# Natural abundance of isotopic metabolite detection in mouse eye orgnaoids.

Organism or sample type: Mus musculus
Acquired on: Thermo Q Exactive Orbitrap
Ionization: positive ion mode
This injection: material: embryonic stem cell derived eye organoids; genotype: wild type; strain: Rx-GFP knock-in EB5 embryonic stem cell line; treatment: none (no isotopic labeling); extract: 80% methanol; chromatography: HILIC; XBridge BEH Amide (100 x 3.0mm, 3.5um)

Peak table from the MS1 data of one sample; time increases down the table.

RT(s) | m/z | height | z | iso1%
640 | 264.928 | 5.1e5 | - | -
640 | 193.998 | 4.6e5 | - | -
640 | 430.870 | 4.4e5 | - | -
640 | 96.928 | 4.3e5 | - | -
640 | 377.915 | 4.2e5 | - | -
640 | 165.967 | 3.7e5 | - | -
640 | 290.883 | 3.7e5 | - | -
640 | 211.954 | 3.4e5 | - | -
640 | 324.959 | 3.3e5 | - | -
640 | 376.928 | 3.0e5 | - | -
640 | 442.146 | 2.8e5 | - | -
640 | 140.936 | 2.8e5 | - | -
640 | 492.019 | 2.7e5 | - | -
640 | 362.904 | 2.4e5 | - | -
640 | 191.982 | 2.2e5 | - | -
640 | 281.936 | 2.0e5 | - | -
640 | 225.996 | 2.0e5 | - | -
640 | 480.103 | 1.9e5 | - | -
640 | 132.098 | 1.8e5 | - | -
640 | 432.868 | 1.6e5 | - | -
640 | 528.847 | 1.4e5 | - | -
640 | 138.919 | 1.3e5 | - | -
640 | 336.889 | 1.3e5 | - | -
640 | 122.924 | 1.1e5 | - | -
640 | 118.091 | 8.4e4 | - | -
642 | 291.975 | 5.4e5 | - | -
642 | 416.894 | 2.4e5 | - | -
642 | 512.874 | 2.2e5 | - | -
642 | 301.920 | 1.8e5 | - | -
642 | 88.039 | 1.6e5 | - | -
642 | 198.053 | 1.3e5 | - | -
642 | 171.959 | 9.8e4 | - | -
642 | 77.072 | 9.5e4 | - | -
644 | 361.941 | 6.2e5 | - | -
644 | 274.909 | 5.6e5 | - | -
644 | 231.938 | 5.6e5 | - | -
644 | 203.943 | 4.6e5 | - | -
644 | 81.988 | 3.4e5 | - | -
644 | 136.934 | 3.1e5 | - | -
644 | 308.986 | 2.9e5 | - | -
